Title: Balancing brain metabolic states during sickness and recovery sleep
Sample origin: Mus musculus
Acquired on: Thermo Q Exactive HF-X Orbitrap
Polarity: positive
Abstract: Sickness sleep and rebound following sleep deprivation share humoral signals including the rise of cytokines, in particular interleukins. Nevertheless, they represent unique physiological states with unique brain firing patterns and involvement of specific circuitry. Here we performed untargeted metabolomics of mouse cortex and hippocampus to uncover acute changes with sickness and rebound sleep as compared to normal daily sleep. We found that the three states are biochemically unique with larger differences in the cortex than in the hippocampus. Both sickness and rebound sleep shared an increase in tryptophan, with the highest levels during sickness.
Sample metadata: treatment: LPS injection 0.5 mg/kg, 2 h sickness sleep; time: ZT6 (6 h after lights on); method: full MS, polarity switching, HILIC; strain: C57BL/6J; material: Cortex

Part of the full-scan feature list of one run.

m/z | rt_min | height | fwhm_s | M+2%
256.175 | 1.80 | 2.4e6 | 7 | -
185.128 | 1.80 | 1.9e6 | 6 | -
238.120 | 1.80 | 1.5e6 | 6 | -
174.112 | 1.80 | 7.8e5 | 6 | -
313.176 | 1.80 | 7.2e5 | 9 | -
183.101 | 1.80 | 6.3e5 | 13 | -
129.091 | 1.80 | 5.5e5 | 43 | -
111.117 | 1.80 | 5.5e5 | 72 | -
174.168 | 1.80 | 5.4e5 | 4 | -
113.060 | 1.80 | 5.3e5 | 20 | -
211.096 | 1.80 | 4.7e5 | 9 | -
180.159 | 1.80 | 4.6e5 | 19 | -
127.075 | 1.80 | 3.9e5 | 17 | -
156.081 | 1.80 | 3.8e5 | 9 | -
101.071 | 1.82 | 5.3e6 | 4 | -
344.279 | 1.82 | 4.6e6 | 4 | -
194.163 | 1.82 | 4.0e6 | 3 | -
170.117 | 1.82 | 3.2e6 | 4 | -
166.097 | 1.82 | 2.9e6 | 6 | -
343.295 | 1.82 | 2.8e6 | 4 | -
116.107 | 1.82 | 2.2e6 | 6 | -
176.128 | 1.82 | 2.2e6 | 4 | -
245.138 | 1.82 | 2.2e6 | 6 | -
98.096 | 1.82 | 2.0e6 | 4 | -
172.097 | 1.82 | 2.0e6 | 6 | -
194.166 | 1.82 | 1.9e6 | 3 | -
188.128 | 1.82 | 1.8e6 | 7 | -
193.156 | 1.82 | 1.7e6 | 3 | -
240.232 | 1.82 | 1.7e6 | 6 | -
165.113 | 1.82 | 1.5e6 | 9 | -
227.128 | 1.82 | 1.4e6 | 6 | -
144.102 | 1.82 | 1.4e6 | 7 | -
113.071 | 1.82 | 1.3e6 | 7 | -
212.149 | 1.82 | 1.1e6 | 3 | -
89.071 | 1.82 | 1.1e6 | 6 | -
147.065 | 1.82 | 1.0e6 | 4 | -
186.112 | 1.82 | 9.7e5 | 4 | -
187.096 | 1.82 | 9.4e5 | 3 | -
142.123 | 1.82 | 8.6e5 | 4 | -
240.123 | 1.82 | 8.6e5 | 7 | -
126.055 | 1.82 | 8.0e5 | 3 | -
99.055 | 1.82 | 7.6e5 | 9 | -
89.060 | 1.82 | 6.3e5 | 11 | -
228.123 | 1.82 | 5.7e5 | 7 | -
210.149 | 1.82 | 5.4e5 | 15 | -
248.222 | 1.83 | 2.0e6 | 6 | -
160.097 | 1.83 | 9.4e5 | 6 | -
116.070 | 1.83 | 9.4e5 | 8 | -
246.133 | 1.83 | 6.8e5 | 5 | -
199.169 | 1.83 | 6.2e5 | 31 | -
84.044 | 1.83 | 4.6e5 | 7 | -
180.102 | 1.83 | 3.9e5 | 11 | -
222.052 | 1.85 | 4.2e6 | 40 | -
204.053 | 1.85 | 2.3e6 | 5 | -
239.106 | 1.85 | 1.3e6 | 5 | -
232.154 | 1.85 | 1.0e6 | 6 | -
199.056 | 1.85 | 6.7e5 | 22 | -
147.080 | 1.85 | 6.6e5 | 13 | -
285.307 | 1.85 | 3.1e5 | 21 | -
224.128 | 1.87 | 3.6e6 | 16 | -
194.117 | 1.87 | 2.6e6 | 10 | -
212.101 | 1.87 | 1.3e6 | 13 | -
369.351 | 1.87 | 5.7e5 | 12 | -
90.091 | 1.87 | 5.1e5 | 17 | -
168.069 | 1.87 | 4.7e5 | 16 | -
211.137 | 1.87 | 4.3e5 | 12 | -
251.128 | 1.87 | 2.6e5 | 25 | -
130.086 | 1.89 | 2.8e6 | 10 | -
123.055 | 1.89 | 2.0e6 | 6 | -
212.100 | 1.89 | 1.3e6 | 7 | -
212.103 | 1.89 | 6.3e5 | 9 | -
213.092 | 1.89 | 5.8e5 | 10 | -
215.164 | 1.89 | 5.7e5 | 47 | -
382.200 | 1.89 | 3.6e5 | 5 | -
166.107 | 1.89 | 2.7e5 | 11 | -
610.183 | 1.89 | 2.6e5 | 54 | -
176.971 | 1.91 | 3.0e6 | 9 | -
130.050 | 1.91 | 1.9e6 | 39 | -
125.036 | 1.91 | 1.3e6 | 9 | -
193.998 | 1.91 | 1.1e6 | 9 | -
213.095 | 1.91 | 9.7e5 | 10 | -
148.097 | 1.91 | 5.8e5 | 13 | -
462.378 | 1.91 | 5.1e5 | 15 | -
120.065 | 1.91 | 4.8e5 | 11 | -
308.091 | 1.91 | 4.1e5 | 10 | -
249.257 | 1.91 | 2.8e5 | 6 | -
268.271 | 1.91 | 2.8e5 | 25 | -
429.088 | 1.91 | 2.8e5 | 37 | -
147.076 | 1.91 | 2.8e5 | 12 | -
284.274 | 1.91 | 2.7e5 | 20 | -
195.088 | 1.93 | 1.6e6 | 17 | -
387.357 | 1.93 | 7.1e5 | 17 | -
198.953 | 1.93 | 4.9e5 | 9 | -
210.133 | 1.95 | 4.9e6 | 16 | -
234.077 | 1.95 | 3.5e6 | 20 | -
423.182 | 1.95 | 1.7e6 | 16 | 12
125.107 | 1.95 | 3.7e5 | 12 | -
122.081 | 1.97 | 2.3e6 | 20 | -
315.158 | 1.97 | 1.0e6 | 13 | -
196.080 | 1.97 | 7.4e5 | 13 | -
445.164 | 1.97 | 4.0e5 | 17 | -
554.381 | 1.97 | 3.0e5 | 21 | -
212.120 | 1.98 | 9.4e5 | 12 | -
327.008 | 1.98 | 7.1e5 | 75 | -
212.069 | 1.98 | 6.2e5 | 15 | -
104.079 | 1.98 | 3.1e5 | 13 | -
212.090 | 2.00 | 8.3e5 | 8 | -
250.051 | 2.02 | 1.0e6 | 25 | -
212.087 | 2.02 | 4.1e5 | 13 | -
218.110 | 2.02 | 3.2e5 | 50 | -
184.169 | 2.04 | 2.8e6 | 24 | -
105.070 | 2.04 | 3.1e5 | 7 | -
284.286 | 2.06 | 1.8e6 | 24 | -
212.121 | 2.06 | 4.6e5 | 10 | -
381.297 | 2.08 | 3.5e6 | 16 | -
135.101 | 2.08 | 3.4e6 | 29 | -
284.258 | 2.08 | 9.7e5 | 19 | -
325.139 | 2.08 | 3.4e5 | 24 | -
464.143 | 2.08 | 3.2e5 | 20 | -
220.182 | 2.08 | 3.0e5 | 13 | -
284.322 | 2.08 | 2.7e5 | 21 | -
285.307 | 2.10 | 3.8e5 | 11 | -
353.266 | 2.10 | 3.7e5 | 21 | -
249.185 | 2.10 | 2.7e5 | 67 | -
144.982 | 2.11 | 4.4e6 | 7 | -
258.270 | 2.11 | 2.8e5 | 19 | -
119.085 | 2.13 | 4.9e6 | 28 | -
284.287 | 2.13 | 1.5e6 | 15 | -
480.315 | 2.13 | 3.3e5 | 13 | -
134.045 | 2.13 | 3.1e5 | 57 | -
174.149 | 2.15 | 5.0e6 | 13 | -
284.334 | 2.15 | 1.2e6 | 9 | -
284.311 | 2.15 | 3.4e5 | 12 | -
446.119 | 2.15 | 3.0e5 | 36 | -
397.271 | 2.17 | 2.9e5 | 27 | -
171.138 | 2.19 | 4.1e5 | 66 | -
105.070 | 2.19 | 3.6e5 | 21 | -
235.913 | 2.21 | 5.3e5 | 12 | -
233.915 | 2.23 | 6.8e5 | 10 | -
123.066 | 2.26 | 3.3e5 | 16 | -
162.058 | 2.28 | 3.9e5 | 9 | -
194.084 | 2.30 | 4.2e6 | 4 | -
123.052 | 2.30 | 3.6e5 | 12 | -
284.287 | 2.32 | 5.9e5 | 8 | -
123.044 | 2.32 | 4.3e5 | 11 | -
124.052 | 2.34 | 3.2e5 | 29 | -
212.102 | 2.38 | 2.7e5 | 8 | -
194.085 | 2.45 | 2.9e6 | 24 | -
123.067 | 2.47 | 3.4e5 | 12 | -
87.092 | 2.51 | 1.1e6 | 4 | -
328.256 | 2.51 | 3.1e5 | 45 | -
114.066 | 2.53 | 2.9e6 | 71 | -
104.107 | 2.53 | 7.5e5 | 37 | -
902.816 | 2.54 | 3.1e5 | 54 | -
202.174 | 2.56 | 5.6e5 | 13 | -
383.217 | 2.56 | 3.3e5 | 30 | -
327.252 | 2.58 | 1.5e6 | 143 | -
302.196 | 2.58 | 1.3e6 | 12 | -
135.101 | 2.60 | 3.6e6 | 28 | -
359.217 | 2.60 | 5.9e5 | 15 | -
85.076 | 2.62 | 5.6e6 | 3 | -
126.103 | 2.62 | 1.6e6 | 4 | -
195.123 | 2.62 | 1.2e6 | 34 | -
153.113 | 2.62 | 9.9e5 | 4 | -
128.118 | 2.62 | 7.4e5 | 4 | -
178.109 | 2.62 | 6.6e5 | 7 | -
149.082 | 2.62 | 6.5e5 | 6 | -
202.174 | 2.62 | 6.3e5 | 11 | -
81.045 | 2.62 | 5.2e5 | 8 | -
190.108 | 2.62 | 3.6e5 | 7 | -
167.129 | 2.62 | 3.0e5 | 11 | -
516.425 | 2.64 | 3.0e6 | 46 | 6
207.124 | 2.64 | 1.6e6 | 57 | -
151.096 | 2.64 | 6.2e5 | 18 | -
132.102 | 2.66 | 3.5e6 | 9 | -
162.058 | 2.66 | 7.3e5 | 10 | -
526.292 | 2.68 | 1.7e6 | 17 | -
427.361 | 2.68 | 2.9e5 | 16 | -
488.394 | 2.69 | 1.6e6 | 47 | -
276.195 | 2.69 | 6.8e5 | 44 | -
356.287 | 2.69 | 4.1e5 | 54 | -
419.315 | 2.69 | 2.9e5 | 56 | -
365.207 | 2.69 | 2.7e5 | 31 | -
502.292 | 2.71 | 6.6e5 | 16 | -
464.313 | 2.71 | 4.8e5 | 16 | -
572.488 | 2.71 | 4.8e5 | 44 | -
383.315 | 2.71 | 4.5e5 | 104 | -
385.273 | 2.71 | 2.6e5 | 15 | -
262.144 | 2.71 | 2.6e5 | 22 | -
206.048 | 2.71 | 2.6e5 | 9 | -
426.357 | 2.73 | 8.0e5 | 19 | -
482.323 | 2.73 | 5.5e5 | 13 | -
85.076 | 2.75 | 6.0e6 | 7 | -
73.076 | 2.75 | 1.9e6 | 22 | -
202.203 | 2.75 | 9.7e5 | 11 | -
87.055 | 2.75 | 7.4e5 | 18 | -
132.102 | 2.77 | 3.6e6 | 12 | -
154.990 | 2.77 | 3.0e5 | 8 | -
129.110 | 2.79 | 1.3e6 | 34 | -
568.339 | 2.79 | 5.1e5 | 17 | -
